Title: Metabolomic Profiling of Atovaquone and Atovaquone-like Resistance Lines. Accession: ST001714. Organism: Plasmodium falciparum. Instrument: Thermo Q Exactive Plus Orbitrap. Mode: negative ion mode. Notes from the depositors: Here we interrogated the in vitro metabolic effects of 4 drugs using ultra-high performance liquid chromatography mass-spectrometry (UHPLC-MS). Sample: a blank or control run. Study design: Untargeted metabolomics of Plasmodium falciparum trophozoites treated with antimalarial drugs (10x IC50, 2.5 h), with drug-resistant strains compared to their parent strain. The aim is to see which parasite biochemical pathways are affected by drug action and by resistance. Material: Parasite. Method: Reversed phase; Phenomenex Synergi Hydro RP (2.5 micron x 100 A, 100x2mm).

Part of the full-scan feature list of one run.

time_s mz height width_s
720 229.192 3.4e5 64
720 184.115 9.5e4 51
720 262.147 5.4e4 53
721 170.052 3.7e5 128
721 279.083 2.6e5 65
721 161.046 1.5e5 16
721 202.126 1.0e5 68
722 317.245 8.7e4 67
724 127.040 1.2e5 9
724 333.055 1.3e5 134
724 262.166 1.3e5 93
724 159.030 6.3e4 16
725 147.030 1.7e5 18
726 159.122 1.0e5 84
727 157.051 2.6e5 15
727 220.144 5.7e4 72
727 261.146 5.4e4 38
729 183.066 8.1e4 8
730 141.053 5.7e4 45
730 204.124 3.1e5 168
730 237.036 7.6e4 135
733 213.125 7.0e4 35
733 223.145 1.0e5 47
733 113.022 6.6e4 65
733 209.041 5.9e4 24
734 406.219 5.4e4 21
734 229.069 5.3e4 41
736 161.082 1.8e5 19
736 205.072 8.8e4 121
736 181.010 8.6e4 33
736 138.056 1.1e5 9
736 203.073 8.3e4 63
740 303.229 2.3e5 22
740 272.223 1.9e5 23
740 243.208 1.6e5 19
740 173.101 1.4e5 50
741 133.014 2.4e5 13
741 191.073 2.3e5 30
741 201.169 2.0e5 25
741 282.169 1.7e5 30
741 147.047 1.3e5 73
741 190.077 6.9e4 26
741 167.033 2.3e5 9
742 249.036 5.7e4 10
743 227.054 9.0e4 13
743 341.245 8.5e4 40
744 389.303 6.2e4 57
744 151.040 9.8e4 13
745 359.292 1.0e5 71
746 234.135 2.1e5 144
746 282.208 2.0e5 15
746 173.129 1.3e5 155
746 275.203 9.3e4 55
746 243.171 7.0e4 25
747 151.061 2.7e5 133
747 125.061 1.1e5 11
750 235.119 1.7e5 148
750 161.046 7.6e4 22
750 217.108 2.0e5 145
750 127.040 1.2e5 17
750 119.035 1.0e5 96
750 297.255 8.4e4 33
750 331.261 7.6e4 29
751 358.280 6.5e4 25
751 281.224 5.8e4 80
752 418.318 5.5e4 67
753 210.150 3.3e5 21
753 357.276 3.2e5 30
753 343.260 1.7e5 24
753 245.195 6.3e4 26
756 245.151 7.6e4 31
756 157.051 3.2e5 11
756 259.203 1.8e5 34
756 290.161 1.4e5 56
756 248.114 7.6e4 30
756 315.106 7.5e4 7
758 161.046 8.2e4 8
759 391.057 6.8e4 7
760 244.192 4.0e5 29
760 174.077 7.8e4 11
761 199.059 1.4e5 25
761 161.045 1.3e5 6
761 256.119 1.2e5 12
762 186.077 1.5e5 13
763 228.124 1.3e5 15
763 316.140 7.4e4 11
764 144.067 6.5e4 19
764 292.096 5.5e4 8
764 194.043 9.3e4 10
765 173.045 2.7e5 9
765 112.040 2.0e5 10
765 228.094 5.3e4 14
765 309.093 5.3e4 15
767 189.094 1.3e5 15
767 161.046 1.3e5 5
768 348.203 8.8e4 15
768 255.121 6.8e4 14
768 202.109 3.5e5 24
768 238.085 7.3e4 15
768 304.213 6.5e4 17
